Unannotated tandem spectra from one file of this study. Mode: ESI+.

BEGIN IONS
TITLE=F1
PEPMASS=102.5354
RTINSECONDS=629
56.9650 999
79.0179 420
END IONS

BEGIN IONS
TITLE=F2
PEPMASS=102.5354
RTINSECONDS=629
56.9650 999
79.0179 389
END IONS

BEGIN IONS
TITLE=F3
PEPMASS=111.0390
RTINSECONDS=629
88.0042 999
97.0095 572
106.0147 36
78.9989 33
57.9350 13
END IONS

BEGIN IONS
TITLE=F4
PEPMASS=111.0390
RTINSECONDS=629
88.0043 999
97.0096 632
99.5122 144
END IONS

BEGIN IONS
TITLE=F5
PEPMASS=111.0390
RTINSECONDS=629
88.0042 999
97.0095 570
END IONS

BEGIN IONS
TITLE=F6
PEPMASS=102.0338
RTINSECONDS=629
56.9650 999
79.0178 498
88.0231 303
END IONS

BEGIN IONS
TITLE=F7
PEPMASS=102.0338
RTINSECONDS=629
56.9650 999
79.0179 427
97.0076 335
88.0232 251
END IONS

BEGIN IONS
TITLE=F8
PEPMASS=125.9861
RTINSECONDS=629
102.0338 999
125.9861 132
97.9913 56
104.0301 27
END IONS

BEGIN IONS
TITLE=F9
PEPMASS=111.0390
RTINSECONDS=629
88.0043 999
97.0096 619
106.0149 40
78.9989 35
57.9350 13
END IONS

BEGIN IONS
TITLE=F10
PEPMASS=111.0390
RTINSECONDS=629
88.0043 999
97.0096 633
99.5123 142
106.0149 62
END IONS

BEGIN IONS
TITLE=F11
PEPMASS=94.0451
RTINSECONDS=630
71.0292 999
80.0344 235
END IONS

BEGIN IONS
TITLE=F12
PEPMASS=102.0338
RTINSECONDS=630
56.9650 999
79.0178 438
88.0230 248
70.0126 102
END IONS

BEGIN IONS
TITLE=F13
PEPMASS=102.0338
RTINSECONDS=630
56.9650 999
79.0178 464
88.0232 239
END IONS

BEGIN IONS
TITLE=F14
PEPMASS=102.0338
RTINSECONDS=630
56.9650 999
79.0179 456
97.0076 335
88.0232 236
END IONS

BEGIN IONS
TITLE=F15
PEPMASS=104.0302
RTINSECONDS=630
97.0076 999
78.9970 249
END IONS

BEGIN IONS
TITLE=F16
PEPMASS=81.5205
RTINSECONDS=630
56.9650 999
67.5100 190
76.5152 103
END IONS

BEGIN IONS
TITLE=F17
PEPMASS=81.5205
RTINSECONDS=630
56.9650 999
67.5100 210
76.5152 113
END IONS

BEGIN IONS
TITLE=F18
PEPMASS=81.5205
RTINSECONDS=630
56.9650 999
67.5100 200
76.5152 103
END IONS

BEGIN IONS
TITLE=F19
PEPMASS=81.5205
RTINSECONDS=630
56.9650 999
67.5100 186
76.5152 119
END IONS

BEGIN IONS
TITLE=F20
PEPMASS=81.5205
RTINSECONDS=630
56.9650 999
67.5100 202
76.5152 108
END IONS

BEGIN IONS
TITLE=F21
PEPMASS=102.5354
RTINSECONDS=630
56.9650 999
79.0179 398
END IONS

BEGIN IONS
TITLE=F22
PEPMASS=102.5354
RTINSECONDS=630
56.9650 999
79.0179 376
END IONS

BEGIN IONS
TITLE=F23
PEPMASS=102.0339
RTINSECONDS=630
56.9650 999
79.0179 444
88.0232 224
70.0127 82
END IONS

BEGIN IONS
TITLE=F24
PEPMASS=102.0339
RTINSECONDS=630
56.9650 999
79.0179 539
88.0232 301
70.0126 89
END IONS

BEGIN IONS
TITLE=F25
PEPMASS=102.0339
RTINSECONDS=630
56.9650 999
79.0179 493
88.0232 282
END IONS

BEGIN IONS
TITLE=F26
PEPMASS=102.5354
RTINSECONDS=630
56.9650 999
79.0179 404
67.5099 207
88.0234 206
END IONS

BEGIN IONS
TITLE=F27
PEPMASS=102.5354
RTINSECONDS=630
56.9650 999
79.0179 349
END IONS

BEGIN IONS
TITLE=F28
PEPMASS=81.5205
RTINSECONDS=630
56.9650 999
67.5100 203
76.5152 118
END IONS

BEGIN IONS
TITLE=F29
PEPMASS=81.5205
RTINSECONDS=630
56.9650 999
67.5100 213
76.5152 116
END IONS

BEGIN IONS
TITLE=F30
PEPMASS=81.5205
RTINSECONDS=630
56.9650 999
67.5100 219
76.5152 117
END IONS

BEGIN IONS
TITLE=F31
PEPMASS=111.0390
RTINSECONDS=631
88.0043 999
97.0096 681
99.5123 136
END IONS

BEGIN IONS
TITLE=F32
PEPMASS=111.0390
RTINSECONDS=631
88.0043 999
97.0096 625
99.5122 133
END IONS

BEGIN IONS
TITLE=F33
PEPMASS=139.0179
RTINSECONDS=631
102.0339 999
125.9862 148
139.0179 96
97.9914 77
104.0302 26
END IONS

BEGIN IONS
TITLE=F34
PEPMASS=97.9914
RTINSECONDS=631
90.5259 999
81.5205 712
97.9914 229
92.5223 23
83.5170 18
END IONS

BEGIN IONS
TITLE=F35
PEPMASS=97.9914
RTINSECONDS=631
56.9650 999
72.9372 62
56.9425 51
END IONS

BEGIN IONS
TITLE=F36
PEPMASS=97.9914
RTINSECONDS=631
56.9650 999
72.9371 59
END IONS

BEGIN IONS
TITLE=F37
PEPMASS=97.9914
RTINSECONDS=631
56.9650 999
87.0041 94
72.9371 62
END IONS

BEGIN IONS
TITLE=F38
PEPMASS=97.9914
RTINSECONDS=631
56.9650 999
72.9372 67
END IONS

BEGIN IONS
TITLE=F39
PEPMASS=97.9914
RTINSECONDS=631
56.9650 999
72.9372 214
56.9425 160
END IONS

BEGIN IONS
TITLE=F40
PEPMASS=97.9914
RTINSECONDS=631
56.9650 999
72.9372 67
56.9425 57
END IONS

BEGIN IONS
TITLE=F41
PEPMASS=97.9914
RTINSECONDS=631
56.9650 999
72.9372 62
56.9425 50
END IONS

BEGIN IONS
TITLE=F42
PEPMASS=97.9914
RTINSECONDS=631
56.9650 999
72.9371 68
87.0041 65
END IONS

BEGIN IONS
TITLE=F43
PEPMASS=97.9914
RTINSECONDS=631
56.9650 999
87.0041 65
72.9372 63
END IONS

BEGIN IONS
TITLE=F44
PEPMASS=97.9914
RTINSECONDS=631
56.9650 999
72.9371 212
56.9425 164
END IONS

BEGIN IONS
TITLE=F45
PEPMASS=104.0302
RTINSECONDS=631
60.0810 999
97.0076 558
END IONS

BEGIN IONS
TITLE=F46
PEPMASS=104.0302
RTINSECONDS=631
97.0076 999
78.9970 208
END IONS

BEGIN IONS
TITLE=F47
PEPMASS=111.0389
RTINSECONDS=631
88.0042 999
97.0095 616
END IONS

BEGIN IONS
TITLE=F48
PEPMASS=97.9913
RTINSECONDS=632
56.9650 999
72.9371 61
56.9424 58
END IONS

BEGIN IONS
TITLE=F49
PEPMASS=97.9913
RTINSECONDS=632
56.9650 999
72.9371 68
56.9424 56
END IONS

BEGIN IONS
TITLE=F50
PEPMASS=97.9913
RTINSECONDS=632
56.9650 999
72.9371 90
56.9424 76
END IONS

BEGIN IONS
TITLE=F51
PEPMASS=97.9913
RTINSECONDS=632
56.9650 999
72.9371 204
56.9424 177
90.9477 70
END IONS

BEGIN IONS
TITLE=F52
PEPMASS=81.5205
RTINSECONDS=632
56.9650 999
67.5100 213
76.5152 116
END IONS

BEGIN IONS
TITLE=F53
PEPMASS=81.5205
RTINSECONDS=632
56.9650 999
67.5100 201
76.5152 116
END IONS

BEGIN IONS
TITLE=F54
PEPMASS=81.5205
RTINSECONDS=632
56.9650 999
67.5100 195
76.5152 105
END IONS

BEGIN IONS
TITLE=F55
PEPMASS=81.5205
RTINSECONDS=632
56.9650 999
67.5100 209
76.5152 115
END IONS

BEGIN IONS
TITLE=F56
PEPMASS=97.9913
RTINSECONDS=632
56.9650 999
72.9371 60
56.9425 57
END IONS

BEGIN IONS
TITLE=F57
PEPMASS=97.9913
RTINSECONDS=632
56.9650 999
72.9371 72
56.9424 67
END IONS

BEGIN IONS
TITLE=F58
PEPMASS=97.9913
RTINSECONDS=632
56.9650 999
72.9371 84
87.0040 81
56.9424 59
END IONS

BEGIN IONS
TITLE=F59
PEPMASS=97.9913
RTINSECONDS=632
56.9650 999
72.9371 222
56.9425 192
90.9477 75
END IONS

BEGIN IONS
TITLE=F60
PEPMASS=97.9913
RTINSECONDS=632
56.9650 999
72.9370 77
87.0040 71
56.9424 59
END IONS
